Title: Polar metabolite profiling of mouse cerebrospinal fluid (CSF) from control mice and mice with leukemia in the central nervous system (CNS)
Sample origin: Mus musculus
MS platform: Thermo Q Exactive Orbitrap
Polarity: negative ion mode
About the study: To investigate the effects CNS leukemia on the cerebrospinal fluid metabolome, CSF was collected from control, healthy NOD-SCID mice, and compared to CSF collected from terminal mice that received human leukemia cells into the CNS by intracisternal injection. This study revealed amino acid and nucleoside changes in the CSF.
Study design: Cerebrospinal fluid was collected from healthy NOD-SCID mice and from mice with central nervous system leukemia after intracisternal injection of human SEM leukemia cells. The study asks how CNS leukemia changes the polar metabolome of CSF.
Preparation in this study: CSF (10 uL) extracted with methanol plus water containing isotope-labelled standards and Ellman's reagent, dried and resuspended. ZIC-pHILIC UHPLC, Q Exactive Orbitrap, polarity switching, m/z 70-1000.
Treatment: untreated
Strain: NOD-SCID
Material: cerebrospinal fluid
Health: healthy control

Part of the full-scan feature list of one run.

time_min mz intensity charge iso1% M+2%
3.06 449.970 1.2e6 - - -
3.06 179.992 1.2e6 - - -
3.06 75.009 1.2e6 - - -
3.06 232.988 9.8e5 - - -
3.06 346.981 8.7e5 - - -
3.06 125.036 7.7e5 - - -
3.06 123.011 7.6e5 - - -
3.06 408.997 4.4e5 - - -
3.09 120.067 5.3e6 - - -
3.09 117.056 4.1e6 - - -
3.09 194.046 1.1e6 - - -
3.09 166.051 1.1e6 1 12 -
3.09 182.046 9.7e5 - - -
3.09 370.973 8.9e5 - - -
3.09 165.019 8.2e5 - - -
3.09 155.000 7.7e5 - - -
3.09 453.025 6.3e5 1 25 -
3.09 169.025 5.5e5 - - -
3.09 261.062 4.3e5 - - -
3.11 563.020 7.0e5 - - -
3.12 407.002 4.7e6 1 20 -
3.12 339.029 1.8e6 1 16 -
3.12 366.970 1.7e6 - - -
3.12 139.051 1.3e6 - - -
3.12 315.036 1.1e6 1 20 -
3.12 100.946 7.9e5 - - -
3.12 442.933 7.1e5 1 23 -
3.12 352.991 5.7e5 - - -
3.12 105.936 4.5e5 - - -
3.14 128.035 3.0e6 1 7 -
3.14 397.948 1.9e6 - - -
3.14 98.949 1.5e6 - - -
3.14 270.062 6.1e5 - - -
3.14 255.051 5.7e5 - - -
3.14 212.835 4.3e5 - - -
3.17 371.018 5.2e5 - - -
3.17 399.058 5.1e5 1 24 -
3.17 214.833 5.0e5 - - -
3.20 533.992 3.1e6 1 28 11
3.20 110.025 1.2e6 - - -
3.20 149.994 8.0e5 - - -
3.22 209.057 3.0e6 - - -
3.22 259.046 1.9e6 - - -
3.22 123.902 1.5e6 - - -
3.22 195.041 1.4e6 - - -
3.22 415.007 1.4e6 - - -
3.22 449.012 6.3e5 - - -
3.22 535.078 5.9e5 1 25 -
3.22 142.051 5.1e5 - - -
3.22 481.063 4.5e5 - - -
3.25 178.984 1.1e6 - - -
3.25 307.067 5.5e5 1 8 -
3.28 213.004 1.7e6 - - -
3.28 169.014 7.4e5 - - -
3.28 174.997 6.2e5 - - -
3.28 251.067 6.1e5 - - -
3.30 117.019 2.8e6 - - -
3.30 198.041 2.6e6 - - -
3.30 154.015 1.9e6 - - -
3.30 287.041 7.9e5 - - -
3.30 125.024 7.6e5 - - -
3.30 131.035 5.5e5 - - -
3.33 490.882 2.8e6 1 19 25
3.33 253.047 2.2e6 - - -
3.33 396.999 8.2e5 - - -
3.33 154.051 7.7e5 - - -
3.33 179.056 7.2e5 - - -
3.33 223.799 4.5e5 - - -
3.35 392.987 4.4e6 - - -
3.35 178.984 1.1e6 - - -
3.35 413.030 9.0e5 1 18 -
3.35 378.989 7.0e5 - - -
3.35 196.062 6.1e5 - - -
3.35 170.046 5.9e5 - - -
3.38 113.036 4.3e6 - - -
3.38 223.025 2.9e6 - - -
3.38 171.030 1.6e6 - - -
3.38 199.025 1.1e6 - - -
3.38 178.999 9.5e5 - - -
3.38 290.979 7.3e5 1 20 -
3.38 125.900 4.9e5 - - -
3.40 305.069 4.5e5 - - -
3.41 110.991 4.0e6 - - -
3.41 71.014 2.3e6 - - -
3.41 225.040 1.2e6 - - -
3.41 179.000 1.1e6 - - -
3.41 462.900 8.0e5 - - -
3.41 393.990 7.8e5 - - -
3.41 245.067 7.1e5 - - -
3.41 202.036 5.6e5 - - -
3.41 458.943 4.4e5 - - -
3.43 88.988 7.3e5 - - -
3.43 428.041 6.0e5 - - -
3.46 99.009 4.4e6 - - -
3.46 257.030 2.7e6 1 10 -
3.46 886.858 8.8e5 - - -
3.46 136.033 8.1e5 - - -
3.46 215.056 7.6e5 - - -
3.46 139.004 5.8e5 - - -
3.46 888.855 4.6e5 - - -
3.46 224.028 4.4e5 - - -
3.48 348.981 8.4e5 - - -
3.49 228.052 1.4e6 - - -
3.49 204.981 8.9e5 - - -
3.49 584.909 7.9e5 1 22 27
3.49 400.949 6.2e5 - - -
3.51 298.943 1.1e6 - - -
3.51 168.002 7.8e5 - - -
3.51 126.987 5.9e5 - - -
3.51 126.020 5.5e5 - - -
3.51 153.031 5.4e5 - - -
3.51 322.981 5.3e5 - - -
3.51 76.970 5.0e5 - - -
3.53 554.933 4.4e5 1 22 -
3.54 170.010 4.9e6 - - -
3.54 275.041 4.5e6 1 10 -
3.54 319.970 1.5e6 1 20 12
3.54 129.031 9.2e5 - - -
3.54 168.030 8.8e5 - - -
3.57 152.971 2.0e6 - - -
3.57 385.042 1.5e6 - - -
3.57 151.963 1.1e6 - - -
3.57 165.997 1.1e6 - - -
3.57 225.052 5.3e5 - - -
3.59 414.920 6.7e5 - - -
3.59 552.936 2.7e6 1 20 -
3.59 366.980 2.5e6 - - -
3.59 854.887 2.5e6 - - -
3.59 274.985 1.7e6 - - -
3.59 367.971 1.6e6 - - -
3.59 260.923 1.0e6 - - -
3.59 183.066 1.0e6 - - -
3.59 185.046 9.5e5 - - -
3.59 179.056 6.9e5 - - -
3.59 269.030 4.7e5 - - -
3.61 426.962 1.9e6 - - -
3.62 153.992 3.1e6 - - -
3.62 227.067 7.6e5 - - -
3.64 448.920 5.5e5 - - -
3.65 168.966 6.2e5 - - -
3.65 124.060 4.5e5 - - -
3.67 111.056 2.6e6 - - -
3.67 856.885 9.0e5 - - -
3.67 855.889 8.5e5 - - -
3.67 169.008 8.1e5 - - -
3.67 161.036 4.6e5 - - -
3.70 294.961 3.6e6 - - -
3.70 291.957 3.1e6 - - -
3.70 170.958 2.1e6 - - -
3.70 384.944 1.6e6 - - -
3.70 82.996 1.6e6 - - -
3.70 394.757 1.5e6 - - -
3.70 106.736 8.4e5 - - -
3.70 167.989 8.1e5 - - -
3.70 426.701 8.0e5 - - -
3.70 323.981 7.0e5 - - -
3.70 293.953 5.9e5 - - -
3.70 395.046 5.5e5 - - -
3.70 427.168 5.3e5 - - -
3.70 308.960 5.1e5 - - -
3.70 169.062 4.6e5 - - -
3.70 299.041 4.5e5 - - -
3.72 366.969 4.8e5 - - -
3.72 73.029 4.7e6 - - -
3.72 145.014 2.4e6 - - -
3.72 153.007 1.6e6 - - -
3.72 426.899 1.2e6 - - -
3.72 844.897 1.0e6 - - -
3.72 124.040 9.8e5 - - -
3.72 183.078 9.5e5 - - -
3.72 187.960 6.8e5 - - -
3.72 302.967 6.2e5 - - -
3.75 153.067 5.5e6 - - -
3.75 430.928 2.7e6 - - -
3.75 156.966 1.2e6 - - -
3.75 114.968 1.1e6 - - -
3.75 290.957 9.0e5 - - -
3.75 85.029 6.2e5 - - -
3.75 155.963 6.2e5 - - -
3.75 266.036 5.7e5 - - -
3.77 261.959 1.5e6 - - -
3.78 212.965 3.2e6 - - -
3.78 136.004 2.6e6 - - -
3.78 395.177 2.2e6 - - -
3.78 83.014 1.8e6 - - -
3.78 267.032 1.8e6 - - -
3.78 109.041 1.5e6 - - -
3.78 114.020 1.0e6 - - -
3.78 426.977 1.0e6 - - -
3.78 394.750 1.0e6 - - -
3.78 229.954 1.0e6 - - -
3.78 367.007 7.0e5 - - -
3.78 427.174 6.0e5 - - -
3.80 618.957 4.3e6 - - -
3.80 135.986 3.4e6 - - -
3.80 87.009 2.5e6 - - -
3.80 138.002 1.1e6 - - -
3.80 395.107 8.2e5 - - -
3.80 259.046 7.7e5 - - -
3.80 291.949 5.9e5 - - -
3.80 532.977 5.8e5 - - -
3.83 127.004 2.5e6 - - -
3.83 115.004 1.3e6 - - -
3.83 102.028 1.2e6 - - -
3.83 87.996 1.2e6 - - -
3.83 231.955 6.7e5 - - -
3.85 619.960 1.6e6 - - -
3.86 94.981 4.6e6 - - -
3.86 289.954 2.9e6 - - -
3.86 396.934 1.5e6 - - -
3.86 323.981 7.5e5 - - -
3.86 295.964 6.9e5 - - -
3.88 293.968 3.1e6 - - -
3.88 142.963 2.8e6 - - -
3.88 185.960 1.5e6 - - -
3.88 214.987 1.4e6 - - -
3.88 278.998 9.2e5 - - -
3.88 255.063 8.8e5 - - -
3.88 322.989 7.8e5 - - -
3.91 306.962 1.1e6 - - -
3.94 395.173 3.3e6 - - -
3.94 162.002 2.4e6 - - -
3.94 138.002 1.8e6 - - -
3.94 262.983 1.6e6 - - -
3.94 394.900 1.6e6 - - -
3.94 128.964 1.5e6 - - -
3.94 155.976 1.1e6 - - -
3.95 620.954 1.1e6 - - -
3.96 394.756 3.4e6 - - -
3.96 261.989 1.5e6 - - -
3.96 244.008 1.5e6 - - -
3.96 310.987 6.3e5 - - -
3.96 306.843 6.2e5 - - -
3.99 155.966 2.7e6 - - -
3.99 228.996 1.1e6 - - -
4.02 824.910 4.6e6 - - -
4.02 395.169 1.9e6 - - -
4.02 229.993 1.5e6 - - -
4.02 230.995 1.4e6 - - -
4.02 75.009 1.1e6 - - -
4.04 181.992 4.2e6 - - -
4.04 156.959 3.7e6 - - -
4.04 145.014 3.2e6 - - -
4.04 138.968 2.1e6 - - -
4.04 195.004 1.6e6 - - -
4.04 278.998 1.6e6 - - -
4.07 198.002 2.0e6 - - -
4.07 128.964 1.8e6 - - -
4.07 795.941 1.6e6 - - -
4.07 395.023 1.5e6 - - -
4.07 383.952 1.4e6 - - -
4.07 345.002 1.2e6 - - -
4.09 303.984 5.4e5 - - -
4.09 230.947 2.5e6 - - -
4.09 350.954 1.8e6 - - -
4.09 185.961 1.5e6 - - -
4.12 395.941 2.2e6 - - -
4.12 394.763 2.1e6 - - -
4.12 257.956 1.8e6 - - -
4.12 205.974 1.8e6 - - -
4.12 128.035 1.7e6 - - -
4.12 149.997 1.7e6 - - -
4.12 228.008 1.4e6 - - -
4.12 394.878 1.1e6 - - -
4.15 258.094 3.6e6 - - -
4.15 262.983 3.0e6 - - -
4.15 394.916 2.7e6 - - -
4.15 258.004 2.0e6 - - -
4.15 302.015 1.9e6 - - -
4.15 261.989 1.4e6 - - -
4.17 307.131 4.8e5 - - -
4.17 257.872 3.6e6 - - -
4.17 395.015 2.0e6 - - -
4.17 200.013 1.7e6 - - -
4.17 259.963 1.5e6 - - -
4.17 306.841 1.1e6 - - -
4.17 286.972 1.1e6 - - -
4.20 174.002 3.0e6 - - -
4.20 140.990 2.2e6 - - -
4.20 202.987 1.8e6 - - -
4.20 88.105 1.5e6 - - -
4.20 258.008 1.5e6 - - -
4.23 156.001 2.0e6 - - -
4.23 244.008 9.2e5 - - -
4.25 154.996 4.1e6 - - -
4.25 257.868 3.6e6 - - -
4.25 134.007 3.4e6 - - -
4.25 257.959 3.4e6 - - -
4.25 138.991 2.7e6 - - -
4.25 309.993 1.2e6 - - -
4.28 123.994 5.3e6 - - -
4.28 306.967 3.5e6 - - -
4.28 142.963 2.4e6 - - -
4.28 416.947 2.4e6 - - -
4.28 399.960 1.1e6 - - -
4.31 232.986 4.0e6 - - -
4.31 154.994 3.3e6 - - -
4.33 256.974 2.7e6 - - -
4.33 82.996 2.6e6 - - -
4.33 226.018 2.0e6 - - -
4.33 340.954 1.7e6 - - -
4.33 243.990 1.3e6 - - -
4.33 307.129 1.3e6 - - -
4.33 180.988 1.2e6 - - -
4.36 112.987 3.3e6 - - -
4.36 258.004 2.7e6 - - -
4.36 394.916 2.4e6 - - -
4.36 156.996 2.3e6 - - -
4.36 202.987 1.8e6 - - -
4.36 243.985 1.7e6 - - -
4.36 395.053 1.6e6 - - -
4.36 395.023 1.5e6 - - -
4.36 257.934 1.4e6 - - -
4.36 275.013 1.4e6 - - -
4.38 395.176 4.8e6 - - -
4.38 394.761 3.6e6 - - -
4.38 307.004 3.6e6 - - -
4.38 122.007 1.5e6 - - -
4.40 262.983 3.0e6 - - -
4.41 94.996 2.0e6 - - -
4.41 310.977 1.9e6 - - -
4.41 394.901 1.6e6 - - -
4.41 259.963 1.5e6 - - -
4.44 214.987 3.9e6 - - -
4.44 228.996 2.0e6 - - -
4.44 241.974 1.6e6 - - -
4.44 306.840 1.2e6 - - -
4.46 80.965 1.8e6 - - -
4.46 426.953 1.6e6 - - -
4.46 243.990 1.3e6 - - -
4.49 201.992 4.7e6 - - -
4.49 198.002 2.9e6 - - -
4.49 233.977 2.4e6 - - -
4.49 88.105 2.3e6 - - -
4.49 200.013 2.0e6 - - -
4.49 156.996 1.6e6 - - -
4.52 258.092 4.2e6 - - -
4.52 812.923 4.0e6 - - -
4.54 240.052 1.8e6 - - -
4.54 293.968 1.4e6 - - -
4.57 154.996 4.1e6 - - -
4.57 177.979 3.7e6 - - -
4.57 225.997 3.4e6 - - -
4.57 258.096 3.0e6 - - -
4.57 205.974 2.8e6 - - -
4.57 228.996 2.2e6 - - -
4.57 150.002 1.9e6 - - -
4.57 178.987 1.7e6 - - -
4.57 235.978 1.4e6 - - -
4.57 233.986 1.3e6 - - -
4.60 261.973 4.6e6 - - -
4.60 201.021 3.9e6 - - -
4.60 123.986 3.2e6 - - -
4.60 395.170 3.2e6 - - -
4.60 259.963 1.9e6 - - -
4.60 278.999 1.7e6 - - -
4.62 154.994 2.8e6 - - -
4.62 305.978 2.1e6 - - -
4.62 91.700 1.9e6 - - -
4.62 241.974 1.8e6 - - -
4.65 168.046 2.8e6 - - -
4.65 229.992 2.6e6 - - -
4.65 228.008 2.3e6 - - -
4.65 82.996 2.2e6 - - -
4.67 306.843 6.6e5 - - -
4.67 194.011 2.7e6 - - -
4.67 243.985 1.9e6 - - -
4.70 395.016 2.2e6 - - -
4.70 262.977 1.1e6 - - -
4.73 258.004 3.9e6 - - -
4.73 123.986 3.0e6 - - -
4.73 226.009 2.8e6 - - -
4.73 243.990 2.0e6 - - -
4.73 261.990 2.0e6 - - -
4.75 303.984 5.7e5 - - -
4.75 75.009 3.8e6 - - -
4.77 307.000 2.0e6 - - -
4.78 201.002 4.5e6 - - -
4.78 302.015 2.1e6 - - -
4.78 78.906 2.1e6 - - -
4.81 258.093 4.9e6 - - -
4.81 394.749 4.3e6 - - -
4.81 262.983 4.0e6 - - -
4.81 139.985 3.6e6 - - -
4.81 305.978 1.9e6 - - -
4.83 395.176 5.5e6 - - -
4.83 124.987 3.8e6 - - -
4.83 394.909 2.4e6 - - -
4.86 101.024 5.0e6 - - -
4.86 205.974 3.6e6 - - -
4.86 214.995 3.2e6 - - -
4.89 306.967 4.7e6 - - -
4.89 257.959 4.1e6 - - -
4.89 214.987 3.9e6 - - -
4.89 232.993 3.7e6 - - -
4.89 134.007 3.6e6 - - -
4.89 234.970 2.4e6 - - -
4.89 257.956 2.0e6 - - -
4.89 259.963 1.9e6 - - -
4.91 396.934 1.6e6 - - -
